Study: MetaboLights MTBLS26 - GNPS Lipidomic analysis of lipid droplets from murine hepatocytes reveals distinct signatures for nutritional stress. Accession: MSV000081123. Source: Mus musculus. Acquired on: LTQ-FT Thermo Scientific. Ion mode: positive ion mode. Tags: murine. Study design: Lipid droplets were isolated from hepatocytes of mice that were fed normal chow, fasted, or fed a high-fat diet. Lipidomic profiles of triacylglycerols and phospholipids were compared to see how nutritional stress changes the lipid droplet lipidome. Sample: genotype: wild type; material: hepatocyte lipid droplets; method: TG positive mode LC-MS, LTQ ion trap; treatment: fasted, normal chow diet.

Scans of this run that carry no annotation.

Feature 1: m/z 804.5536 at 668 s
| m/z | rel. int. |
|---|---|
| 183.9562 | 100 |
| 621.4446 | 5 |
| 649.4769 | 28 |
| 745.4231 | 15 |
| 761.4099 | 4 |

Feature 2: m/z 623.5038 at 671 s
| m/z | rel. int. |
|---|---|
| 145.1026 | 10 |
| 155.0638 | 12 |
| 157.1288 | 19 |
| 159.1096 | 13 |
| 169.0288 | 15 |
| 171.0792 | 15 |
| 173.0750 | 12 |
| 181.0694 | 12 |
| 183.1195 | 16 |
| 185.0257 | 16 |
| 197.1257 | 12 |
| 199.1288 | 16 |
| 201.1372 | 11 |
| 209.1234 | 11 |
| 213.1852 | 9 |
| 223.2000 | 9 |
| 227.2021 | 9 |
| 239.1888 | 16 |
| 313.1992 | 100 |
| 337.2448 | 43 |
| 367.3197 | 10 |
| 567.1893 | 16 |

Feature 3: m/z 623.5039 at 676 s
| m/z | rel. int. |
|---|---|
| 153.0784 | 9 |
| 155.0301 | 9 |
| 157.0818 | 16 |
| 159.1363 | 14 |
| 169.1093 | 9 |
| 171.1061 | 15 |
| 173.1174 | 14 |
| 181.0864 | 16 |
| 183.0282 | 18 |
| 185.1234 | 13 |
| 199.1454 | 10 |
| 201.0995 | 10 |
| 209.1534 | 12 |
| 211.1331 | 13 |
| 223.1654 | 12 |
| 227.2248 | 11 |
| 239.1730 | 15 |
| 251.1611 | 9 |
| 253.1916 | 11 |
| 313.2148 | 100 |
| 337.2105 | 47 |
| 567.3755 | 10 |

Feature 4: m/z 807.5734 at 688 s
| m/z | rel. int. |
|---|---|
| 183.9695 | 100 |
| 185.0798 | 16 |
| 487.3054 | 6 |
| 552.2007 | 27 |
| 652.3168 | 5 |
| 748.5790 | 4 |
| 765.4424 | 16 |

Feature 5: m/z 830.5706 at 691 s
| m/z | rel. int. |
|---|---|
| 208.0539 | 13 |
| 623.6435 | 9 |
| 624.4338 | 8 |
| 645.5057 | 43 |
| 647.3661 | 12 |
| 732.6849 | 5 |
| 743.2267 | 29 |
| 743.7676 | 4 |
| 745.4052 | 15 |
| 762.4144 | 4 |
| 770.4000 | 100 |
| 771.3858 | 33 |
| 772.5035 | 7 |
| 787.3478 | 12 |
| 806.7641 | 4 |
| 812.5284 | 14 |

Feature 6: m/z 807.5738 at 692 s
| m/z | rel. int. |
|---|---|
| 183.9802 | 100 |
| 185.0540 | 15 |
| 480.2806 | 8 |
| 487.1532 | 7 |
| 552.2646 | 27 |
| 720.2368 | 3 |
| 748.5486 | 3 |
| 765.5242 | 8 |

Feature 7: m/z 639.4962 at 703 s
| m/z | rel. int. |
|---|---|
| 255.2166 | 26 |
| 281.1876 | 20 |
| 283.3212 | 45 |
| 293.2657 | 4 |
| 301.1268 | 14 |
| 302.2310 | 9 |
| 303.2165 | 42 |
| 309.2025 | 32 |
| 310.3500 | 7 |
| 311.2113 | 31 |
| 337.3120 | 31 |
| 357.1501 | 16 |
| 358.2307 | 18 |
| 359.2296 | 100 |
| 360.3077 | 7 |
| 529.4288 | 3 |
| 565.4190 | 3 |
| 620.6734 | 6 |
| 621.4489 | 29 |

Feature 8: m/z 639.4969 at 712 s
| m/z | rel. int. |
|---|---|
| 255.2029 | 34 |
| 281.1851 | 33 |
| 282.1883 | 5 |
| 283.2645 | 47 |
| 284.2838 | 7 |
| 301.1340 | 5 |
| 302.2900 | 3 |
| 303.1789 | 25 |
| 309.2033 | 42 |
| 310.3099 | 6 |
| 311.1430 | 37 |
| 312.2214 | 8 |
| 337.3153 | 29 |
| 353.3140 | 12 |
| 357.3416 | 15 |
| 358.2545 | 11 |
| 359.1835 | 100 |
| 360.2703 | 10 |
| 546.4070 | 3 |
| 547.5728 | 4 |
| 620.5222 | 3 |
| 621.4070 | 29 |

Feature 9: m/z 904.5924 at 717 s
| m/z | rel. int. |
|---|---|
| 223.2200 | 4 |
| 268.7845 | 4 |
| 466.2283 | 4 |
| 548.0526 | 4 |
| 717.7720 | 4 |
| 783.9545 | 5 |
| 786.6921 | 5 |
| 798.8718 | 5 |
| 812.5047 | 4 |
| 817.3309 | 27 |
| 836.4798 | 100 |
| 844.5168 | 22 |
| 845.6907 | 5 |
| 880.8167 | 6 |
| 883.5462 | 8 |

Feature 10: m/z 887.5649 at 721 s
| m/z | rel. int. |
|---|---|
| 263.1407 | 6 |
| 341.2531 | 14 |
| 627.5192 | 34 |
| 779.6910 | 6 |
| 785.5999 | 8 |
| 802.2413 | 34 |
| 819.5365 | 10 |
| 827.4742 | 17 |
| 829.5309 | 100 |
| 830.1343 | 6 |
| 843.3192 | 7 |
| 869.8881 | 9 |

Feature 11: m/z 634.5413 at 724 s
| m/z | rel. int. |
|---|---|
| 227.2784 | 4 |
| 255.2039 | 4 |
| 337.1978 | 18 |
| 599.5350 | 27 |
| 616.7742 | 7 |
| 617.4594 | 100 |

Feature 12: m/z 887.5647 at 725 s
| m/z | rel. int. |
|---|---|
| 283.1394 | 6 |
| 343.3254 | 21 |
| 605.0434 | 8 |
| 627.4807 | 42 |
| 641.6364 | 3 |
| 767.5026 | 7 |
| 776.6804 | 10 |
| 785.4920 | 7 |
| 802.5001 | 100 |
| 819.4568 | 12 |
| 829.5972 | 91 |
| 841.4941 | 8 |
| 871.0000 | 3 |

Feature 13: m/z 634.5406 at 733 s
| m/z | rel. int. |
|---|---|
| 337.2313 | 14 |
| 599.5317 | 26 |
| 616.3899 | 4 |
| 617.4390 | 100 |

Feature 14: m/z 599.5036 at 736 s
| m/z | rel. int. |
|---|---|
| 149.0218 | 4 |
| 161.0546 | 4 |
| 163.1599 | 4 |
| 171.0583 | 3 |
| 175.0473 | 6 |
| 177.0799 | 3 |
| 189.0760 | 4 |
| 203.0812 | 4 |
| 245.2973 | 7 |
| 263.1249 | 15 |
| 269.2171 | 6 |
| 313.2163 | 100 |
| 317.2893 | 5 |
| 319.1836 | 22 |
| 337.2392 | 11 |
| 339.3741 | 5 |
| 507.4378 | 5 |
| 525.4318 | 6 |
| 543.4395 | 7 |
| 581.3649 | 4 |

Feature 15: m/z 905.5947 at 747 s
| m/z | rel. int. |
|---|---|
| 508.3225 | 8 |
| 545.4149 | 11 |
| 778.5455 | 4 |
| 791.5336 | 17 |
| 793.7273 | 4 |
| 836.5110 | 11 |
| 837.5963 | 100 |
| 847.0000 | 4 |
| 859.3786 | 19 |
| 887.7144 | 30 |

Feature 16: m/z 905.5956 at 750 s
| m/z | rel. int. |
|---|---|
| 287.1818 | 3 |
| 295.3592 | 17 |
| 382.3636 | 4 |
| 502.7273 | 3 |
| 640.4545 | 3 |
| 730.5053 | 8 |
| 784.5455 | 3 |
| 791.2241 | 8 |
| 818.5312 | 14 |
| 837.5197 | 100 |
| 859.4546 | 3 |
| 877.5455 | 12 |
| 886.3636 | 3 |
| 887.8677 | 11 |

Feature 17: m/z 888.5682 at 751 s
| m/z | rel. int. |
|---|---|
| 270.1711 | 21 |
| 342.2240 | 14 |
| 543.6364 | 5 |
| 605.4545 | 4 |
| 627.5856 | 14 |
| 628.4317 | 94 |
| 752.8182 | 4 |
| 806.3261 | 40 |
| 820.2728 | 4 |
| 828.4116 | 100 |
| 830.3842 | 35 |
| 842.3636 | 4 |
| 845.5947 | 11 |
| 870.3916 | 32 |

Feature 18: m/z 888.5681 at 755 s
| m/z | rel. int. |
|---|---|
| 514.1818 | 3 |
| 605.0446 | 6 |
| 608.4136 | 6 |
| 627.5629 | 14 |
| 628.4919 | 100 |
| 632.2368 | 8 |
| 768.4546 | 3 |
| 781.1896 | 18 |
| 790.6364 | 3 |
| 802.1818 | 3 |
| 828.4982 | 66 |
| 830.4680 | 37 |
| 869.7573 | 23 |
| 870.4910 | 8 |

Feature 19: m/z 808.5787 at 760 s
| m/z | rel. int. |
|---|---|
| 183.9580 | 100 |
| 184.9513 | 24 |
| 186.0459 | 6 |
| 480.2920 | 6 |
| 487.2489 | 6 |
| 552.3289 | 19 |
| 765.4898 | 5 |

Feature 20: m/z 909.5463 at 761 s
| m/z | rel. int. |
|---|---|
| 282.9382 | 42 |
| 341.3517 | 4 |
| 603.5609 | 3 |
| 625.3462 | 3 |
| 627.4250 | 10 |
| 649.4619 | 100 |
| 667.4690 | 4 |

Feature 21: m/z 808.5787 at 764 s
| m/z | rel. int. |
|---|---|
| 184.0070 | 100 |
| 184.9977 | 17 |
| 186.0393 | 4 |
| 480.3211 | 3 |
| 487.1529 | 5 |
| 552.2112 | 10 |

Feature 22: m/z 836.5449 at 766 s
| m/z | rel. int. |
|---|---|
| 270.9557 | 3 |
| 373.3511 | 10 |
| 443.1340 | 6 |
| 487.2844 | 46 |
| 504.1331 | 4 |
| 506.4101 | 4 |
| 508.1746 | 35 |
| 509.0450 | 3 |
| 552.3079 | 100 |
| 553.2620 | 8 |
| 554.1920 | 10 |
| 570.3378 | 4 |
| 580.4125 | 13 |
| 651.5095 | 8 |
| 738.7286 | 6 |
| 778.4501 | 40 |
| 793.3740 | 38 |

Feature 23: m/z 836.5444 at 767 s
| m/z | rel. int. |
|---|---|
| 373.0931 | 13 |
| 443.5302 | 10 |
| 465.1406 | 5 |
| 487.3104 | 25 |
| 488.5908 | 5 |
| 506.3101 | 4 |
| 508.3650 | 35 |
| 509.5498 | 8 |
| 530.0499 | 8 |
| 552.3436 | 100 |
| 554.5433 | 7 |
| 580.1399 | 21 |
| 580.7768 | 9 |
| 651.4815 | 21 |
| 766.8635 | 5 |
| 776.3786 | 10 |
| 777.5964 | 4 |
| 778.5926 | 15 |
| 793.5027 | 51 |

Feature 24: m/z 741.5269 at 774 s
| m/z | rel. int. |
|---|---|
| 415.4546 | 4 |
| 461.0000 | 7 |
| 476.0000 | 5 |
| 579.4901 | 12 |
| 600.5114 | 100 |
| 643.8132 | 23 |
| 698.3243 | 12 |

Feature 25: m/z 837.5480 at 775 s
| m/z | rel. int. |
|---|---|
| 342.3693 | 9 |
| 374.1345 | 5 |
| 455.0331 | 5 |
| 487.0966 | 7 |
| 488.2625 | 10 |
| 488.7820 | 4 |
| 508.2351 | 4 |
| 552.2408 | 35 |
| 553.3246 | 46 |
| 570.4973 | 4 |
| 571.2220 | 4 |
| 601.5079 | 5 |
| 652.5159 | 100 |
| 739.6937 | 12 |
| 749.7744 | 4 |
| 779.3918 | 17 |
| 794.5364 | 8 |
| 819.2357 | 5 |

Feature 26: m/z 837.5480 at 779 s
| m/z | rel. int. |
|---|---|
| 341.0531 | 5 |
| 342.2262 | 6 |
| 373.0534 | 4 |
| 374.1403 | 6 |
| 429.4131 | 4 |
| 488.3070 | 32 |
| 507.9091 | 3 |
| 509.1761 | 31 |
| 530.0933 | 10 |
| 552.3329 | 36 |
| 553.3229 | 66 |
| 581.3164 | 5 |
| 601.5054 | 4 |
| 651.5502 | 7 |
| 652.4232 | 100 |
| 719.6887 | 5 |
| 739.6845 | 9 |
| 779.5712 | 25 |
| 794.5665 | 14 |
| 795.4073 | 4 |

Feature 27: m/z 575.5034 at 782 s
| m/z | rel. int. |
|---|---|
| 135.1344 | 13 |
| 145.1311 | 9 |
| 147.0164 | 10 |
| 149.0337 | 20 |
| 161.1057 | 18 |
| 163.0034 | 25 |
| 175.0856 | 20 |
| 177.0694 | 12 |
| 189.0445 | 13 |
| 221.1707 | 9 |
| 237.1132 | 16 |
| 239.0364 | 24 |
| 245.1246 | 33 |
| 249.2249 | 10 |
| 263.1771 | 83 |
| 265.1681 | 17 |
| 301.2181 | 11 |
| 313.2465 | 42 |
| 319.1943 | 100 |
| 320.1797 | 15 |
| 483.3528 | 9 |
| 501.5372 | 25 |

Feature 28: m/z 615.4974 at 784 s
| m/z | rel. int. |
|---|---|
| 259.1538 | 4 |
| 261.2427 | 3 |
| 303.2032 | 4 |
| 311.2148 | 3 |
| 333.2000 | 3 |
| 335.1819 | 5 |
| 337.2573 | 8 |
| 339.2640 | 7 |
| 359.2507 | 11 |
| 477.4322 | 3 |
| 489.3285 | 4 |
| 491.3290 | 3 |
| 503.3445 | 6 |
| 505.3671 | 9 |
| 517.4833 | 7 |
| 523.3920 | 24 |
| 531.4701 | 9 |
| 541.4070 | 10 |
| 545.4248 | 4 |
| 559.4608 | 4 |
| 596.9297 | 4 |
| 597.4391 | 100 |

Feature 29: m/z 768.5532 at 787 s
| m/z | rel. int. |
|---|---|
| 184.0652 | 15 |
| 599.4379 | 16 |
| 627.4233 | 100 |
| 725.4176 | 4 |

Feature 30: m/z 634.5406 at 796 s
| m/z | rel. int. |
|---|---|
| 337.2251 | 17 |
| 599.4454 | 26 |
| 616.4719 | 8 |
| 617.4387 | 100 |

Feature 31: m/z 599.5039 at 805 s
| m/z | rel. int. |
|---|---|
| 145.1317 | 8 |
| 146.9914 | 14 |
| 149.0342 | 14 |
| 161.1590 | 15 |
| 162.9941 | 18 |
| 173.0039 | 9 |
| 175.0465 | 20 |
| 177.1694 | 10 |
| 189.0585 | 13 |
| 199.0626 | 9 |
| 245.1506 | 28 |
| 263.1701 | 64 |
| 301.1844 | 14 |
| 313.2288 | 43 |
| 317.1999 | 18 |
| 319.2166 | 100 |
| 337.2021 | 45 |
| 339.2462 | 16 |
| 507.4144 | 21 |
| 525.4406 | 31 |
| 543.4107 | 28 |
| 581.3925 | 9 |

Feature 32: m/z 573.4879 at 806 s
| m/z | rel. int. |
|---|---|
| 134.9859 | 24 |
| 146.9922 | 14 |
| 149.0744 | 24 |
| 159.0086 | 12 |
| 161.0619 | 19 |
| 163.1482 | 23 |
| 175.0260 | 22 |
| 177.0521 | 17 |
| 219.1505 | 27 |
| 237.1332 | 64 |
| 243.1319 | 14 |
| 245.1448 | 35 |
| 263.1426 | 61 |
| 311.1964 | 69 |
| 313.2007 | 39 |
| 317.2188 | 18 |
| 319.1790 | 100 |
| 337.2137 | 52 |
| 339.2040 | 20 |
| 481.4763 | 20 |
| 499.4065 | 47 |
| 517.3718 | 35 |

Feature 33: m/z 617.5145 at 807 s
| m/z | rel. int. |
|---|---|
| 339.2638 | 4 |
| 491.3260 | 4 |
| 505.3685 | 7 |
| 507.4161 | 4 |
| 519.3974 | 7 |
| 525.4122 | 16 |
| 533.4040 | 5 |
| 543.4085 | 10 |
| 547.3837 | 3 |
| 598.4537 | 5 |
| 599.4908 | 100 |

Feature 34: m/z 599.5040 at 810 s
| m/z | rel. int. |
|---|---|
| 145.0979 | 10 |
| 147.0186 | 10 |
| 149.0294 | 16 |
| 161.0341 | 18 |
| 163.0588 | 19 |
| 175.0462 | 22 |
| 177.0728 | 12 |
| 189.0575 | 15 |
| 235.2086 | 8 |
| 243.1631 | 9 |
| 245.1335 | 31 |
| 263.1336 | 65 |
| 301.1923 | 13 |
| 313.2274 | 33 |
| 317.1916 | 21 |
| 319.2200 | 100 |
| 337.2083 | 56 |
| 339.2608 | 18 |
| 507.4434 | 23 |
| 525.4055 | 33 |
| 543.4095 | 33 |
| 581.5064 | 10 |

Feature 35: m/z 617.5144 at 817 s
| m/z | rel. int. |
|---|---|
| 261.1654 | 3 |
| 313.2325 | 3 |
| 339.2275 | 4 |
| 359.2912 | 3 |
| 491.3226 | 3 |
| 505.3605 | 6 |
| 507.3969 | 4 |
| 519.3801 | 8 |
| 525.4387 | 17 |
| 533.3844 | 6 |
| 543.4286 | 11 |
| 561.4502 | 3 |
| 581.4720 | 3 |
| 599.4385 | 100 |

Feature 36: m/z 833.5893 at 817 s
| m/z | rel. int. |
|---|---|
| 505.4546 | 8 |
| 522.3636 | 9 |
| 577.4545 | 9 |
| 650.4546 | 7 |
| 695.0433 | 15 |
| 713.4089 | 16 |
| 746.4805 | 100 |
| 773.6364 | 7 |
| 774.5648 | 37 |

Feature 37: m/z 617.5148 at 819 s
| m/z | rel. int. |
|---|---|
| 339.2958 | 3 |
| 359.2860 | 3 |
| 491.3720 | 4 |
| 505.4100 | 7 |
| 507.4096 | 4 |
| 519.3979 | 8 |
| 525.4371 | 16 |
| 533.3906 | 5 |
| 543.4077 | 10 |
| 561.5316 | 4 |
| 581.4474 | 3 |
| 599.4503 | 100 |

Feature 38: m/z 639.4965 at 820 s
| m/z | rel. int. |
|---|---|
| 283.3028 | 4 |
| 303.1372 | 32 |
| 311.2294 | 6 |
| 337.2077 | 26 |
| 339.3400 | 4 |
| 357.2584 | 4 |
| 359.2180 | 100 |
| 383.2181 | 4 |
| 603.5090 | 11 |
| 621.3575 | 11 |

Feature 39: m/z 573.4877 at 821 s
| m/z | rel. int. |
|---|---|
| 134.9960 | 22 |
| 147.0922 | 14 |
| 149.1422 | 23 |
| 161.0421 | 23 |
| 163.0365 | 17 |
| 175.0510 | 19 |
| 189.0083 | 13 |
| 219.1202 | 27 |
| 237.1458 | 76 |
| 245.1457 | 38 |
| 263.1454 | 71 |
| 301.2707 | 13 |
| 311.1761 | 58 |
| 313.2102 | 44 |
| 317.1878 | 21 |
| 319.1971 | 100 |
| 337.2220 | 51 |
| 339.2253 | 20 |
| 481.5362 | 19 |
| 499.4998 | 40 |
| 517.5181 | 33 |
| 555.5446 | 15 |

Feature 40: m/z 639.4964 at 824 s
| m/z | rel. int. |
|---|---|
| 283.2340 | 5 |
| 303.1758 | 34 |
| 311.2544 | 8 |
| 337.2323 | 25 |
| 339.3687 | 5 |
| 357.1979 | 5 |
| 359.2122 | 100 |
| 383.1877 | 4 |
| 603.5662 | 11 |
| 621.4780 | 13 |

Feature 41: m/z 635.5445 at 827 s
| m/z | rel. int. |
|---|---|
| 307.3454 | 4 |
| 337.1765 | 10 |
| 338.1408 | 8 |
| 599.6040 | 4 |
| 600.4288 | 25 |
| 617.3891 | 12 |
| 618.4991 | 100 |

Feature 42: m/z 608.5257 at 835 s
| m/z | rel. int. |
|---|---|
| 311.2988 | 12 |
| 337.3001 | 25 |
| 339.0940 | 3 |
| 495.4260 | 3 |
| 496.3422 | 23 |
| 551.3512 | 13 |
| 552.2126 | 100 |
| 573.4738 | 70 |
| 591.3468 | 55 |

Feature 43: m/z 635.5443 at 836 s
| m/z | rel. int. |
|---|---|
| 307.3310 | 20 |
| 337.3075 | 16 |
| 338.3262 | 11 |
| 600.5100 | 24 |
| 617.4302 | 15 |
| 618.4716 | 100 |

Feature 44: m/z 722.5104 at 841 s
| m/z | rel. int. |
|---|---|
| 293.0909 | 6 |
| 337.1445 | 14 |
| 485.1752 | 23 |
| 491.4546 | 5 |
| 517.3183 | 10 |
| 598.5317 | 86 |
| 615.4546 | 6 |
| 662.7705 | 24 |
| 663.3712 | 100 |
| 677.3707 | 26 |
| 679.7131 | 20 |
| 687.7273 | 5 |
| 705.0067 | 42 |

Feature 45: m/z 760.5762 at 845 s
| m/z | rel. int. |
|---|---|
| 183.9661 | 100 |
| 184.9790 | 28 |
| 186.0116 | 10 |

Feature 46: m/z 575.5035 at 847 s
| m/z | rel. int. |
|---|---|
| 132.9774 | 10 |
| 134.9892 | 17 |
| 147.0947 | 10 |
| 149.0285 | 22 |
| 161.0559 | 18 |
| 163.0486 | 23 |
| 175.0447 | 18 |
| 177.0434 | 11 |
| 189.0538 | 12 |
| 237.2456 | 22 |
| 239.0362 | 21 |
| 245.1167 | 31 |
| 263.1458 | 67 |
| 265.2010 | 19 |
| 301.1833 | 12 |
| 311.2253 | 10 |
| 313.2353 | 66 |
| 319.2189 | 100 |
| 320.2010 | 9 |
| 339.2956 | 11 |
| 501.4357 | 28 |
| 519.5233 | 9 |

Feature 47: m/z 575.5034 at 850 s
| m/z | rel. int. |
|---|---|
| 135.0166 | 15 |
| 144.9748 | 10 |
| 147.0777 | 10 |
| 149.0536 | 21 |
| 161.0034 | 14 |
| 163.0124 | 22 |
| 175.0640 | 20 |
| 177.0087 | 11 |
| 189.1549 | 11 |
| 237.1629 | 20 |
| 239.0810 | 23 |
| 245.1490 | 35 |
| 249.1385 | 9 |
| 263.1270 | 74 |
| 265.1941 | 18 |
| 301.1898 | 14 |
| 311.1966 | 9 |
| 313.2064 | 62 |
| 319.1662 | 100 |
| 339.2501 | 9 |
| 483.4187 | 8 |
| 501.4220 | 27 |

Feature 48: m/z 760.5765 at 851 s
| m/z | rel. int. |
|---|---|
| 183.9831 | 100 |
| 184.9911 | 30 |
| 185.9687 | 12 |

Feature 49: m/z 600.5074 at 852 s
| m/z | rel. int. |
|---|---|
| 147.0217 | 10 |
| 149.0064 | 17 |
| 161.0250 | 14 |
| 163.0629 | 20 |
| 175.0572 | 20 |
| 177.0611 | 12 |
| 189.0453 | 11 |
| 245.1960 | 32 |
| 263.1552 | 60 |
| 264.1426 | 14 |
| 301.1961 | 12 |
| 313.2386 | 10 |
| 317.1720 | 17 |
| 319.1942 | 100 |
| 320.1823 | 22 |
| 337.2088 | 35 |
| 339.2196 | 11 |
| 507.4346 | 13 |
| 525.4199 | 24 |
| 526.4269 | 12 |
| 543.4237 | 25 |
| 544.4112 | 14 |

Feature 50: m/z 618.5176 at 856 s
| m/z | rel. int. |
|---|---|
| 261.1603 | 3 |
| 287.1935 | 4 |
| 317.2487 | 3 |
| 339.2296 | 4 |
| 359.2564 | 3 |
| 491.3600 | 5 |
| 505.4147 | 8 |
| 506.3898 | 4 |
| 507.4352 | 4 |
| 519.4017 | 8 |
| 520.4171 | 4 |
| 525.4612 | 18 |
| 526.4374 | 9 |
| 533.4000 | 7 |
| 534.3940 | 3 |
| 543.3844 | 12 |
| 544.4506 | 7 |
| 547.4039 | 4 |
| 561.4526 | 4 |
| 581.4531 | 3 |
| 599.4611 | 100 |
| 600.4816 | 59 |

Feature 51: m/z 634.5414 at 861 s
| m/z | rel. int. |
|---|---|
| 337.2075 | 16 |
| 339.2120 | 4 |
| 599.4326 | 27 |
| 617.4532 | 100 |

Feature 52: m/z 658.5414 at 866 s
| m/z | rel. int. |
|---|---|
| 293.1456 | 16 |
| 311.2035 | 21 |
| 313.1896 | 100 |
| 385.1881 | 12 |
| 623.4003 | 13 |
| 641.0089 | 14 |
| 641.5744 | 39 |

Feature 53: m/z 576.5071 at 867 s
| m/z | rel. int. |
|---|---|
| 135.0108 | 16 |
| 147.1461 | 15 |
| 149.0167 | 23 |
| 161.0228 | 19 |
| 163.0357 | 23 |
| 175.0368 | 22 |
| 177.0914 | 11 |
| 189.0281 | 17 |
| 237.0941 | 20 |
| 239.0604 | 26 |
| 240.0931 | 12 |
| 245.1904 | 37 |
| 246.1214 | 15 |
| 263.1756 | 76 |
| 264.1864 | 35 |
| 265.2210 | 19 |
| 313.2220 | 63 |
| 314.2460 | 33 |
| 319.2105 | 100 |
| 320.2251 | 61 |
| 501.4024 | 18 |
| 502.3834 | 24 |

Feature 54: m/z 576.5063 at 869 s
| m/z | rel. int. |
|---|---|
| 134.9802 | 14 |
| 147.0033 | 13 |
| 149.0118 | 26 |
| 161.0368 | 20 |
| 163.0336 | 25 |
| 175.0550 | 16 |
| 177.0598 | 15 |
| 189.0542 | 14 |
| 237.1494 | 17 |
| 239.0623 | 25 |
| 245.1597 | 30 |
| 246.1927 | 18 |
| 263.1479 | 68 |
| 264.1461 | 40 |
| 265.1820 | 22 |
| 313.1898 | 54 |
| 314.2318 | 31 |
| 319.1649 | 100 |
| 320.1954 | 58 |
| 339.2712 | 12 |
| 501.4205 | 15 |
| 502.3887 | 22 |

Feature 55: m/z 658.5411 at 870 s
| m/z | rel. int. |
|---|---|
| 293.2093 | 12 |
| 311.2578 | 17 |
| 313.2052 | 100 |
| 385.2289 | 19 |
| 623.4137 | 9 |
| 641.3870 | 48 |

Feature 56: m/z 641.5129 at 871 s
| m/z | rel. int. |
|---|---|
| 185.1119 | 4 |
| 211.1893 | 4 |
| 213.1730 | 4 |
| 223.0446 | 5 |
| 227.0934 | 11 |
| 237.0892 | 5 |
| 269.1263 | 11 |
| 283.1681 | 13 |
| 293.1469 | 45 |
| 303.1297 | 13 |
| 304.2808 | 5 |
| 311.1768 | 100 |
| 313.2130 | 97 |
| 337.1967 | 8 |
| 339.2620 | 9 |
| 359.2348 | 33 |
| 360.2106 | 14 |
| 361.1997 | 11 |
| 367.2379 | 5 |
| 385.1952 | 24 |
| 622.6031 | 8 |
| 623.4331 | 50 |

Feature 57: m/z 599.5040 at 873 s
| m/z | rel. int. |
|---|---|
| 146.9771 | 12 |
| 149.0160 | 15 |
| 159.0738 | 11 |
| 161.0262 | 17 |
| 163.0163 | 21 |
| 175.0474 | 24 |
| 177.0357 | 13 |
| 189.0477 | 12 |
| 243.1175 | 15 |
| 245.1296 | 29 |
| 261.1816 | 12 |
| 263.1622 | 61 |
| 301.2208 | 13 |
| 313.2240 | 58 |
| 317.2329 | 34 |
| 319.2190 | 100 |
| 337.2178 | 50 |
| 339.2341 | 68 |
| 507.4301 | 25 |
| 525.4135 | 41 |
| 543.4818 | 33 |
| 581.3793 | 14 |

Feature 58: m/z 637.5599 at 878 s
| m/z | rel. int. |
|---|---|
| 152.9091 | 4 |
| 177.0909 | 4 |
| 214.9485 | 8 |
| 283.3006 | 12 |
| 299.0462 | 10 |
| 301.0806 | 27 |
| 305.2727 | 4 |
| 309.3246 | 13 |
| 310.1818 | 4 |
| 311.3184 | 10 |
| 327.7756 | 9 |
| 338.3636 | 4 |
| 339.2291 | 11 |
| 340.3192 | 7 |
| 352.3633 | 15 |
| 359.3243 | 22 |
| 371.2199 | 11 |
| 601.6821 | 19 |
| 602.4272 | 68 |
| 619.4908 | 100 |
| 620.1349 | 7 |
| 620.7764 | 15 |

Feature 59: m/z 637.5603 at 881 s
| m/z | rel. int. |
|---|---|
| 283.1744 | 28 |
| 301.1029 | 16 |
| 307.1288 | 14 |
| 308.2436 | 23 |
| 309.3220 | 12 |
| 325.1740 | 29 |
| 327.1866 | 28 |
| 339.0456 | 14 |
| 339.8232 | 25 |
| 359.1818 | 4 |
| 370.0909 | 4 |
| 375.2727 | 4 |
| 476.0389 | 10 |
| 530.3636 | 4 |
| 593.8182 | 4 |
| 601.5812 | 27 |
| 602.6022 | 43 |
| 619.4700 | 100 |
| 620.3637 | 51 |

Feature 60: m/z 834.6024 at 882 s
| m/z | rel. int. |
|---|---|
| 206.8376 | 41 |
| 378.0991 | 30 |
| 468.7764 | 11 |
| 506.1049 | 24 |
| 524.5023 | 100 |
| 550.5415 | 25 |
| 554.5887 | 9 |
| 580.2217 | 19 |
| 649.4775 | 40 |
| 652.3690 | 23 |
| 653.9620 | 12 |
| 654.8942 | 26 |
| 672.5945 | 21 |
| 673.8636 | 20 |
| 736.5338 | 51 |
| 747.6548 | 26 |
| 774.1964 | 39 |
| 775.4854 | 56 |
| 788.7654 | 11 |
| 796.8277 | 23 |
| 815.4026 | 14 |
| 833.0020 | 16 |
